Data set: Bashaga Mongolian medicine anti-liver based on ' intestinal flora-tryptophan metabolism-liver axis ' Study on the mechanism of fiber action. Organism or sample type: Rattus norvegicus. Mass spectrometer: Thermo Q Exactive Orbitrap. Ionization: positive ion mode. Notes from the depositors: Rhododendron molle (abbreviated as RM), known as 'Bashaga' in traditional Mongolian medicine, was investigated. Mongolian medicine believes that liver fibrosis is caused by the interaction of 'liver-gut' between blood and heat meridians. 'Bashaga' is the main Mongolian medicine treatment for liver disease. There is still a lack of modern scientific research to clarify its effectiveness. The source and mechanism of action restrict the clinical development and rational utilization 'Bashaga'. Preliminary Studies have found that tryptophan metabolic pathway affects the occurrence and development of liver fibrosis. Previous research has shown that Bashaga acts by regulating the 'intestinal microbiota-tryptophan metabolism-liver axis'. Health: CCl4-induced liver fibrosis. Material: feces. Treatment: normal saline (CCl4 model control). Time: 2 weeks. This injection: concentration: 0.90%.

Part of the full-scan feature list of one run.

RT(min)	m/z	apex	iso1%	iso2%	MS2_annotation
0.07	139.9635	5.3e6	-	-
0.97	123.0406	8.5e6	16	20
1.00	128.0196	3.6e8	3	15
1.00	110.0092	2.2e8	3	14
1.00	218.9838	1.1e8	23	27
1.00	241.9997	6.5e7	24	27
1.00	151.0354	6.4e7	4	14
1.00	129.0203	4.5e7	9	3
1.00	146.0300	2.7e7	2	12
1.00	111.0100	2.7e7	6	3
1.00	125.9866	2.6e7	3	-
1.00	100.0249	2.6e7	12	19
1.00	200.9732	2.5e7	21	27
1.00	216.9509	2.3e7	10	13
1.00	234.9613	1.5e7	11	15
1.00	146.1653	1.4e7	7	-
1.00	223.9892	1.0e7	24	24
1.00	143.9970	7.6e6	-	-
1.00	152.0362	7.5e6	9	5
1.00	232.9231	6.9e6	16	12
1.00	286.9586	5.6e6	-	-
1.00	118.0353	5.5e6	11	14
1.00	132.9984	5.2e6	10	13
1.00	198.9403	5.0e6	-	-
1.00	255.9390	4.9e6	15	18
1.00	102.9708	4.7e6	-	-
1.00	239.9668	4.6e6	-	-
1.00	257.9773	4.5e6	-	-
1.00	169.0460	3.6e6	13	15
1.00	265.0157	3.5e6	27	27
1.00	147.0307	3.4e6	-	-
1.00	400.9390	3.0e6	-	-
1.00	190.9889	2.9e6	24	27
1.00	250.9335	2.8e6	14	18
1.00	182.9625	2.7e6	17	25
1.00	268.9480	2.7e6	29	29
1.00	273.9495	2.7e6	20	-
1.00	147.0253	2.6e6	-	-
1.00	156.0143	2.5e6	-	-
1.00	123.0142	2.3e6	15	20
1.04	105.0038	2.5e7	13	17
1.04	126.1029	2.7e6	-	-
1.04	129.1388	2.4e6	-	-
1.07	147.1130	1.1e7	-	-
1.07	130.0865	6.9e6	7	-
1.11	122.9249	1.7e7	-	-
1.11	274.8735	8.7e6	-	-
1.11	124.9230	2.9e6	-	-
1.14	189.1600	2.5e7	9	-	Nepsilon,nepsilon,nepsilon-trimethyllysine, C9H20N2O2 [M+H]+
1.14	188.1760	8.9e6	11	-
1.14	209.1287	3.4e6	-	-	C11H17N2O2+
1.22	175.1192	7.6e6	6	-	Arginine, C6H14N4O2 [M+H]+
1.25	203.0529	2.2e7	6	-
1.25	219.0269	8.7e6	-	-
1.25	319.1614	8.2e6	11	-
1.25	120.0660	6.9e6	-	-	C4H10NO3+
1.25	269.1610	6.5e6	11	-
1.25	164.1284	6.4e6	-	-
1.25	205.1550	4.3e6	10	-	C9H21N2O3+
1.25	147.0767	2.5e6	-	-
1.29	137.0712	6.2e7	8	-	1-Methylnicotinamide, C7H9N2O [M]+
1.29	148.0607	6.0e7	5	-	glutamic acid, C5H9NO4 [M+H]+
1.29	130.0502	2.1e7	5	-
1.29	280.9957	7.0e6	7	7
1.29	381.0796	6.1e6	12	5
1.29	270.9668	5.2e6	-	-
1.29	451.0304	4.0e6	-	-
1.29	288.2284	3.8e6	-	-
1.29	132.1134	3.4e6	-	-
1.29	164.0920	3.3e6	-	-
1.29	102.0556	3.1e6	-	-
1.29	399.1447	2.9e6	-	-
1.29	289.1508	2.9e6	-	-
1.29	198.0975	2.6e6	-	-
1.29	206.1026	2.5e6	-	-
1.32	176.1032	1.7e7	6	18	Citrulline, C6H13N3O3 [M+H]+
1.32	159.0767	1.7e7	6	-	C6H11N2O3+
1.32	246.1815	1.1e7	10	-
1.32	148.0970	6.3e6	-	-
1.32	174.9691	3.6e6	-	-
1.32	115.0871	2.4e6	-	-
1.35	162.1127	2.1e7	7	-	C7H16NO3+
1.35	160.0971	7.1e6	7	-
1.35	265.1120	6.5e6	-	-	Thiamine, C12H17N4OS [M]+
1.35	122.0717	3.3e6	-	-	C6H8N3+
1.39	225.1236	1.6e7	-	-	C11H17N2O3+
1.39	250.9851	6.8e6	-	-
1.39	113.9642	6.5e6	-	-
1.39	202.1917	5.7e6	-	-
1.39	192.9797	5.0e6	-	-
1.39	365.1057	4.2e6	12	-
1.39	265.0008	2.5e6	-	-
1.42	132.1022	2.2e8	7	-	C6H14NO2+
1.42	116.0711	3.2e7	6	-
1.42	146.1178	3.0e7	7	-	C7H16NO2+
1.42	138.0552	2.5e7	8	-	C7H8NO2+
1.42	204.0870	1.2e7	8	-	C8H14NO5+
1.42	360.1503	6.4e6	-	-
1.42	175.0716	5.5e6	-	-
1.42	186.0764	5.2e6	8	-
1.42	325.1132	4.3e6	-	-
1.42	443.0486	4.0e6	16	-
1.42	222.0975	3.2e6	-	-
1.42	145.0498	2.7e6	-	-
1.42	161.0923	2.4e6	-	-
1.42	274.0923	2.3e6	-	-
1.46	255.1341	3.4e6	-	-
1.49	148.1334	3.6e8	8	-
1.49	151.6257	5.4e7	-	-
1.49	144.1022	2.5e7	-	-
1.49	141.0661	2.2e7	7	-
1.49	212.1032	1.7e7	-	-
1.49	118.0867	1.3e7	4	-	C5H12NO2+
1.49	176.0920	8.4e6	-	-	C7H14NO4+
1.49	203.1505	5.1e6	-	-
1.49	160.1334	4.4e6	9	-
1.49	245.1134	2.9e6	-	-	C10H16N2O5 [M+H]+
1.49	189.1236	2.9e6	-	-
1.49	287.2443	2.5e6	-	-
1.57	123.0557	3.5e6	-	-	C6H7N2O+
1.85	141.9589	6.5e7	3	3
1.85	159.9694	3.2e7	3	7
1.85	212.1032	5.2e6	9	-
1.85	139.9635	4.0e6	3	11
1.85	131.9746	3.8e6	2	-
1.85	118.9431	3.0e6	3	-
1.85	128.9511	2.9e6	-	-
1.85	200.9727	2.7e6	10	3
1.85	264.8731	2.3e6	-	-
1.88	158.9616	2.4e6	4	26
1.95	118.0867	1.0e7	5	-
2.06	141.0661	1.6e7	6	-
2.06	152.0569	8.7e6	-	-	C5H6N5O+
2.06	160.1335	5.8e6	8	-
2.06	186.0876	4.2e6	8	-	C7H12N3O3+
2.06	130.0866	2.9e6	5	-	C6H12NO2+
2.10	136.0621	9.2e7	5	-
2.10	245.1499	5.5e6	11	-	C11H21N2O4+
2.10	212.9596	4.3e6	-	-
2.10	246.1339	2.4e6	15	-
2.10	231.1706	2.4e6	-	-
2.13	113.0351	1.7e7	4	-	Uracil, C4H4N2O2 [M+H]+
2.13	137.0711	5.7e6	9	-
2.13	238.1552	2.6e6	13	-	C12H20N3O2+
2.17	150.0586	1.4e7	5	-	C5H11NO2S [M+H]+
2.20	124.0397	8.8e7	7	-	C6H6NO2+
2.20	155.0817	1.8e7	8	-	C7H11N2O2+
2.20	133.0321	4.9e6	6	4
2.24	139.0504	1.2e7	7	-	Urocanic acid, C6H6N2O2 [M+H]+
2.28	145.1338	5.0e6	7	-
2.42	137.0461	1.2e8	5	-
2.42	160.1335	5.0e7	-	-
2.42	166.0726	2.1e7	-	-	7-MeG, C6H7N5O [M+H]+
2.42	170.0814	8.0e6	-	-
2.42	230.1866	4.6e6	-	-
2.42	192.1598	3.7e6	-	-
2.42	176.1284	3.6e6	-	-
2.42	152.0709	3.4e6	-	-
2.42	250.1552	3.2e6	-	-
2.42	156.0658	2.6e6	-	-
2.42	299.1605	2.4e6	-	-
2.42	188.0921	2.3e6	-	-
2.45	153.0410	3.2e7	-	-
2.45	204.1347	2.1e7	9	-	C8H18N3O3+
2.45	182.0816	1.9e7	9	-
2.45	259.1292	6.1e6	11	-
2.45	136.0621	4.0e6	-	-
2.45	268.1044	3.4e6	-	-
2.45	204.0871	2.8e6	-	-
2.45	247.1292	2.7e6	10	-
2.45	274.1037	2.5e6	-	-
2.45	236.1132	2.3e6	-	-
2.45	271.1404	2.3e6	-	-
2.49	196.0973	2.8e7	11	-	C10H14NO3+
2.49	267.1343	1.6e7	14	-
2.49	144.0659	7.6e6	-	-
2.49	245.1612	6.9e6	-	-
2.49	136.0760	6.7e6	-	-
2.49	165.0550	5.9e6	-	-
2.49	209.1289	5.3e6	-	-
2.49	276.1083	4.3e6	-	-
2.49	252.1095	3.4e6	-	-
2.49	152.0570	3.1e6	-	-
2.49	300.1922	2.6e6	-	-
2.49	239.1394	2.5e6	-	-
2.52	132.1023	6.5e7	6	-
2.52	184.0609	1.1e7	9	-
2.52	434.1897	8.7e6	17	9
2.52	261.1450	3.5e6	-	-
2.52	166.0503	3.1e6	-	-
2.52	230.1140	2.8e6	-	-
2.52	224.1285	2.5e6	-	-
2.52	240.1346	2.5e6	-	-
2.56	150.0918	6.6e6	-	-
2.56	215.1395	2.9e6	-	-
2.56	362.1605	2.4e6	-	-
2.59	113.9642	2.3e7	2	3
2.59	174.1493	8.7e6	8	-	C9H20NO2+
2.59	297.1451	4.7e6	13	-	C14H21N2O5+
2.59	210.1129	4.1e6	-	-	C11H16NO3+
2.59	127.0507	3.1e6	-	-
2.59	269.1500	2.8e6	-	-
2.59	217.1552	2.8e6	-	-
2.63	167.0568	4.7e6	-	-
2.66	120.0813	3.4e7	9	-	C8H10N+
2.66	166.0866	2.9e7	9	-	Phenylalanine, C9H11NO2 [M+H]+
2.66	226.1078	1.2e7	10	-	C11H16NO4+
2.66	223.1445	5.5e6	12	-
2.66	336.1558	2.3e6	17	-
2.70	220.1183	9.8e6	8	-
2.70	228.0506	3.5e6	-	-
2.73	267.1707	1.8e7	-	-
2.73	154.0502	5.1e6	-	-
2.73	128.1438	3.3e6	-	-	C8H18N+
2.73	346.1654	3.1e6	-	-
2.77	271.1657	1.2e7	15	-
2.77	229.1551	4.4e6	10	-
2.77	255.1343	4.2e6	11	-	C12H19N2O4+
2.77	158.0816	3.2e6	8	-
2.81	295.1658	1.3e7	15	-
2.81	162.0553	1.1e7	10	-	C9H8NO2+
2.81	541.3393	1.0e7	30	-
2.81	208.0609	6.6e6	-	-	C10H10NO4+
2.81	231.1708	4.8e6	12	-
2.81	261.1450	3.7e6	-	-	C11H21N2O5+
2.81	237.1601	2.4e6	15	-
2.84	182.9855	9.2e6	-	-
2.84	188.0710	8.6e6	13	-
2.84	205.0976	2.9e6	-	-	Tryptophan, C11H12N2O2 [M+H]+
2.84	305.1711	2.4e6	-	-	C13H25N2O6+
2.88	325.1762	7.1e6	16	-
2.91	310.1476	4.3e6	-	-
2.91	197.1289	4.1e6	-	-	C10H17N2O2+
2.95	495.2973	1.1e7	29	-	C28H39N4O4+
2.95	144.0811	1.0e7	9	-	C10H10N+
2.95	330.1201	4.6e6	-	-
2.99	245.1863	3.6e6	13	-
2.99	278.1966	3.4e6	14	-
3.02	122.0969	3.0e7	10	-	C8H12N+
3.02	190.0502	2.4e7	11	-
3.02	258.2067	1.1e7	15	-
3.02	387.1564	3.1e6	-	-
3.02	235.1115	2.8e6	-	-
3.06	162.0552	1.1e8	10	-	C9H8NO2+
3.06	208.0608	8.9e7	11	1	C10H10NO4+
3.06	172.5203	9.0e6	16	-
3.06	303.0065	7.5e6	-	-
3.06	230.0427	5.7e6	-	-
3.06	231.1130	4.6e6	10	-
3.06	134.0603	3.6e6	-	-	C8H8NO+
3.06	461.2286	3.1e6	-	-
3.06	275.1393	3.0e6	-	-	C15H19N2O3+
3.06	138.0552	2.4e6	-	-
3.09	520.2812	2.9e6	-	-
3.09	279.1706	2.7e6	-	-	C15H23N2O3+
3.13	130.1594	3.3e8	9	-
3.16	154.9905	2.5e7	4	-
3.16	475.3258	3.7e6	26	-
3.16	223.1696	3.6e6	-	-
3.16	253.1801	3.1e6	-	-
3.20	235.1696	5.8e6	16	-
3.20	179.0706	5.1e6	-	-	C10H11O3+
3.20	306.1914	4.4e6	-	-	C14H28NO6+
3.20	163.1120	3.3e6	11	-
3.20	326.1052	3.0e6	-	-
3.23	566.4282	2.0e7	31	5
3.23	588.4100	1.1e7	34	7
3.23	135.1171	8.6e6	10	-
3.23	283.7178	7.4e6	24	-
3.23	365.2327	4.7e6	17	-
3.23	195.1383	4.6e6	11	-
3.23	227.1281	4.6e6	12	-
3.23	213.1488	3.4e6	-	-
3.23	191.1070	2.9e6	-	-
3.23	340.0846	2.7e6	-	-
3.23	121.1016	2.6e6	-	-
3.23	209.1176	2.6e6	13	-
3.23	118.0656	2.5e6	-	-
3.27	679.5118	5.6e7	41	10
3.27	340.2598	4.6e7	41	-
3.27	701.4935	4.0e7	41	9
3.27	192.0658	2.7e7	12	-	C10H10NO3+
3.27	468.3075	4.6e6	24	-
3.27	193.1227	3.8e6	14	-
3.27	395.2911	3.1e6	27	-
3.27	367.2199	2.9e6	40	-
3.27	437.1709	2.8e6	-	-
3.27	198.1280	2.6e6	-	-
3.30	396.8019	5.6e7	51	-
3.30	146.0603	2.7e7	12	-
3.30	453.3441	2.7e7	56	-
3.30	905.6800	6.1e6	50	13
3.30	927.6622	4.6e6	62	-
3.30	174.0553	3.8e6	-	-	C10H8NO2+
3.30	128.0498	2.6e6	-	-
3.30	133.1015	2.4e6	-	-
3.34	509.8864	7.8e6	-	-
3.34	211.1332	3.4e6	-	-	C12H19O3+
3.34	302.5651	2.4e6	66	-
3.34	159.1171	2.3e6	-	-
3.37	651.3027	3.1e6	41	-	C33H38F3N8O3+
3.41	110.0206	3.0e7	-	-
3.41	218.2118	2.1e7	13	-
3.41	364.2333	8.2e6	-	-
3.41	164.0709	5.1e6	-	-
3.41	111.0207	4.8e6	-	-
3.41	593.3341	4.2e6	37	-
3.41	267.1594	3.1e6	-	-
3.44	595.3496	5.9e7	38	7
3.44	262.2381	6.8e6	-	-
3.44	452.3122	3.9e6	26	-
3.44	180.1022	3.3e6	9	-	C10H14NO2+
3.44	281.1177	3.1e6	-	-
3.44	219.0655	2.5e6	-	-
3.48	177.0550	5.8e6	-	-
3.51	179.0706	6.6e6	-	-
3.51	445.2339	6.6e6	-	-
3.51	172.2063	5.8e6	-	-
3.51	305.1863	5.5e6	-	-
3.51	295.0970	4.3e6	-	-
3.51	313.1074	3.7e6	16	-
3.51	197.0812	3.3e6	-	-	C10H13O4+
3.51	309.2063	3.0e6	20	-
3.58	381.3115	4.6e7	23	-
3.58	408.1656	1.9e7	21	-
3.58	391.1391	6.0e6	24	-
3.58	413.1211	5.1e6	18	-
3.58	244.2275	5.1e6	13	-	C14H30NO2+
3.58	233.1539	4.3e6	14	-
3.58	422.2756	3.0e6	23	-
3.58	237.1852	2.6e6	-	-
3.62	373.1286	2.7e7	20	-
3.62	401.3378	7.3e6	25	-
3.62	393.2752	4.5e6	28	-	C22H37N2O4+
3.62	441.2024	4.2e6	42	-
3.62	355.1180	3.9e6	-	-
3.62	421.1498	3.6e6	20	-
3.62	417.3326	2.9e6	24	-
3.62	443.1318	2.8e6	-	-
3.62	349.2378	2.7e6	24	-	C21H33O4+
3.62	369.2256	2.4e6	21	-
3.62	299.1280	2.3e6	-	-
3.66	377.2802	7.4e6	22	-
3.69	148.0759	1.1e7	-	-	C9H10NO+
3.69	345.1700	4.4e6	-	-	C20H25O5+
3.69	163.0756	3.9e6	10	-
3.73	246.2430	1.9e7	15	-	C14H32NO2+
3.73	222.1127	6.7e6	-	-	C12H16NO3+
3.73	137.0600	4.9e6	-	-
3.73	635.3078	2.6e6	35	-
3.73	602.2235	2.4e6	34	-
3.76	395.2907	4.1e7	23	-
3.76	399.3221	6.6e6	23	-
3.80	167.0705	4.7e6	9	-	C9H11O3+
3.80	193.0863	2.8e6	-	-
3.80	345.2426	2.6e6	25	-	C22H33O3+
3.80	327.2320	2.5e6	-	-
3.80	252.1232	2.4e6	-	-	C13H18NO4+
3.83	379.2956	1.8e8	24	3
3.83	383.3269	2.8e7	23	-
3.83	285.0759	1.8e7	18	-
3.83	365.3164	6.6e6	22	-
3.83	375.3219	2.6e6	-	-
3.87	361.2851	6.7e6	23	-
3.87	351.2532	2.3e6	-	-	C21H35O4+
3.91	200.2375	1.5e9	14	1
3.91	462.4629	7.3e6	-	-
3.91	435.4441	4.9e6	-	-
3.91	201.2354	3.3e6	-	-
3.94	200.2452	7.4e6	-	-
3.94	389.2688	6.5e6	24	-	C24H37O4+
3.94	102.0344	4.6e6	-	-
3.94	371.2583	4.2e6	30	-	C24H35O3+
3.94	200.2250	2.6e6	-	-
3.98	311.2217	9.7e6	17	-	C18H31O4+
3.98	293.2112	9.1e6	16	-
3.98	164.1072	5.3e6	-	-	C10H14NO+
3.98	369.2251	4.4e6	23	-
3.98	275.2007	3.4e6	23	-	C18H27O2+
3.98	401.3376	3.0e6	26	-	C22H45N2O4+
3.98	363.3008	2.8e6	-	-
3.98	427.2670	2.6e6	-	-
4.01	307.2018	3.7e7	18	-
4.01	329.1837	5.7e6	17	7
4.01	182.1179	2.8e6	-	-
4.05	130.0654	2.4e6	-	-
4.09	381.3114	4.1e7	22	2
4.09	385.3427	1.4e7	25	3	C22H45N2O3+
4.09	355.2634	8.5e6	26	2	C24H35O2+
4.09	391.2847	2.7e6	27	-
4.09	279.2321	2.7e6	-	-
4.09	297.2427	2.5e6	-	-
4.16	347.3060	2.8e6	-	-
4.19	331.0815	3.2e6	-	-
4.23	249.1851	2.8e6	17	-	C16H25O2+
4.27	373.2740	1.1e7	26	3
4.27	333.2426	5.8e6	20	-	C21H33O3+
4.27	359.1855	4.7e6	25	-
4.27	377.1963	2.5e6	-	-
4.30	274.2742	1.3e8	18	2
